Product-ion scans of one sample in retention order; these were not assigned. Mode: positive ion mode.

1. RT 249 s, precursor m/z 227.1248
{227.1261, 1000} | {205.9957, 105}
{157.9933, 87} | {143.0140, 85}
{182.9797, 83} | {113.9635, 81}
{166.9762, 81} | {212.1131, 81}
{191.1759, 78} | {145.0767, 74}
{84.9589, 70} | {100.9878, 70}
{107.0855, 70} | {212.0722, 70}
{118.9547, 61} | {211.0963, 50}
{209.1499, 46} | {139.0086, 44}

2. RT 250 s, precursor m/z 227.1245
{227.1272, 1000} | {143.9932, 176}
{183.1027, 159} | {149.0921, 146}
{125.9849, 142} | {128.9513, 136}
{196.0794, 136} | {200.0971, 129}
{113.9639, 122} | {216.1100, 122}
{130.1194, 119} | {119.0837, 115}
{149.0488, 108} | {84.9677, 105}
{167.0171, 102} | {118.9457, 98}
{214.1218, 98} | {186.9527, 81}
{171.0957, 71} | {171.9750, 64}
{163.0031, 47}

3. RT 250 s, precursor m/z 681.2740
{299.1375, 1000} | {429.1674, 586}
{300.1440, 180} | {430.1630, 161}
{678.4648, 158} | {241.1342, 134}
{320.1202, 131} | {667.6972, 124}
{323.1409, 122} | {661.2424, 119}
{237.1086, 112} | {426.2758, 112}
{681.2731, 109} | {432.1809, 107}
{261.0065, 105} | {649.2594, 105}
{485.9392, 102} | {197.0837, 97}
{251.1638, 97} | {271.1387, 97}
{311.1154, 97} | {498.8960, 97}
{196.1109, 95} | {411.1633, 95}
{586.2374, 95} | {142.9384, 92}
{191.1167, 90} | {251.0751, 90}

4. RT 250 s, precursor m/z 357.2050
{357.2099, 1000} | {355.1664, 295}
{271.2110, 265} | {279.0877, 265}
{171.9921, 260} | {84.0819, 255}
{264.0654, 230} | {331.8428, 230}
{323.8978, 225} | {88.1131, 220}
{96.0793, 215} | {213.0764, 215}
{97.0651, 200} | {239.1317, 195}
{143.0815, 185} | {314.9966, 185}
{205.1299, 175} | {279.2117, 175}
{181.8732, 170} | {281.0308, 160}
{177.1203, 145} | {207.1346, 145}
{272.2046, 145} | {222.9961, 140}
{297.1657, 140} | {339.1454, 140}
{187.0350, 135} | {339.1080, 130}

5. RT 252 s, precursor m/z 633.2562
{345.1448, 1000} | {633.2556, 407}
{270.1096, 336} | {507.1216, 290}
{250.0966, 269} | {369.1485, 248}
{345.0512, 244} | {462.0448, 231}
{84.0807, 206} | {614.2953, 206}
{198.0870, 198} | {271.1041, 198}
{174.0530, 185} | {526.5009, 181}
{329.1432, 177} | {418.9525, 168}
{565.3582, 168} | {104.0546, 160}
{142.9355, 160} | {504.2368, 160}
{453.8813, 156} | {486.9392, 156}
{227.1499, 151} | {241.0960, 151}
{559.9641, 151} | {189.0991, 147}
{162.0852, 143} | {199.1214, 143}

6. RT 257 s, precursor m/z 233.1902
{233.1910, 1000} | {84.9591, 92}
{202.0658, 92} | {201.0578, 86}
{202.1361, 86} | {221.1306, 82}
{142.9847, 80} | {175.0348, 78}
{198.8651, 78} | {135.1111, 72}
{188.1217, 70} | {203.1364, 70}
{217.1585, 70} | {174.9986, 66}
{161.1022, 62} | {201.1265, 62}
{163.0694, 60} | {225.0364, 58}
{175.1173, 53} | {181.0554, 51}
{209.9762, 47} | {187.0529, 43}
{214.9274, 43} | {188.0146, 41}
{231.2267, 35}

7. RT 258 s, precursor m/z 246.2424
{246.2434, 1000} | {228.2328, 104}
{106.0823, 61} | {151.0738, 35}
{202.2188, 21} | {120.9374, 21}
{115.0773, 17} | {193.0708, 16}
{197.0835, 14} | {184.9587, 13}
{124.0759, 13} | {148.0875, 12}
{132.9671, 12} | {144.9620, 11}
{227.0953, 11} | {125.9886, 11}
{206.0326, 11} | {80.9469, 10}

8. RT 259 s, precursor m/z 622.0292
{622.0295, 1000} | {540.0052, 137}
{289.9413, 79} | {229.9214, 64}
{558.0134, 54} | {560.2617, 53}
{125.9917, 52} | {247.9303, 50}
{331.9543, 46} | {580.1973, 45}
{457.0004, 44} | {225.9306, 39}
{268.8941, 37} | {248.9144, 35}
{494.0210, 35} | {291.9464, 34}
{458.4834, 34} | {204.9754, 33}
{271.9366, 32} | {331.8669, 32}
{393.9611, 32} | {285.1902, 32}
{227.9304, 30} | {287.9414, 30}
{455.9822, 30} | {462.1362, 30}
{515.5310, 28} | {524.2357, 28}

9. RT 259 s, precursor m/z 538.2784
{538.2837, 1000} | {484.2493, 335}
{148.0034, 301} | {520.2737, 269}
{413.2706, 265} | {502.2619, 189}
{485.2559, 181} | {498.4930, 170}
{395.2515, 157} | {377.2466, 148}
{507.5042, 145} | {337.2506, 137}
{414.2735, 99} | {394.1478, 90}
{484.1911, 87} | {496.7675, 77}
{108.0554, 74} | {396.2597, 72}
{457.2099, 72} | {184.0741, 71}
{478.1352, 71} | {217.1559, 69}
{295.2056, 68} | {248.0251, 66}
{265.1506, 66} | {139.0350, 65}
{407.1168, 65} | {391.9338, 63}

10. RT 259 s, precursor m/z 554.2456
{554.2440, 1000} | {500.2123, 264}
{536.2349, 151} | {518.2295, 147}
{538.2918, 134} | {519.2269, 121}
{508.0021, 92} | {538.2402, 87}
{318.2209, 53} | {342.2133, 47}
{501.1979, 46} | {212.0816, 45}
{216.1982, 45} | {166.9587, 44}
{519.5095, 44} | {104.0993, 43}
{361.9218, 43} | {456.2331, 43}
{139.1190, 42} | {439.2551, 42}
{514.9324, 42} | {545.9619, 42}
{217.9795, 41} | {335.1650, 40}
{416.1116, 39} | {486.2692, 39}
{116.9631, 38} | {117.9600, 38}

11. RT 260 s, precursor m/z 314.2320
{314.2334, 1000} | {85.0276, 567}
{255.1604, 270} | {153.1296, 198}
{212.2032, 131} | {297.1181, 96}
{84.9588, 89} | {296.2171, 74}
{248.9473, 73} | {305.1386, 70}
{227.1203, 65} | {293.7751, 63}
{265.0344, 62} | {97.0603, 61}
{190.9875, 57} | {217.1155, 54}
{273.0956, 54} | {183.1062, 51}
{273.2660, 50} | {242.9594, 49}
{239.1671, 47} | {90.9469, 46}
{255.2079, 46} | {228.1102, 43}
{232.1012, 43} | {252.9541, 42}
{172.0766, 40} | {235.1291, 40}

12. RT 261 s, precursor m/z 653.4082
{653.4082, 1000} | {311.0487, 111}
{110.0735, 102} | {546.7853, 100}
{586.1746, 100} | {215.0253, 98}
{476.3555, 98} | {167.0952, 91}
{500.9283, 91} | {324.0145, 89}
{159.0090, 84} | {514.4995, 84}
{426.1206, 82} | {650.3792, 82}
{506.8964, 80} | {84.0438, 78}
{611.2498, 78} | {189.1233, 76}
{206.0499, 76} | {371.1125, 76}
{423.2411, 76} | {587.2286, 76}
{611.1993, 73} | {308.1090, 71}
{415.0476, 71} | {502.0378, 71}
{571.1292, 71} | {121.0985, 69}

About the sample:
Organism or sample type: Homo sapiens
Acquired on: maXis 4G
Preparation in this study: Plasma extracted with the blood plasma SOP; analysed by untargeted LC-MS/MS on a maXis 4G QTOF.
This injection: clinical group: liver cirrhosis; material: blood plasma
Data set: Nobel twin study blood plasma
MassIVE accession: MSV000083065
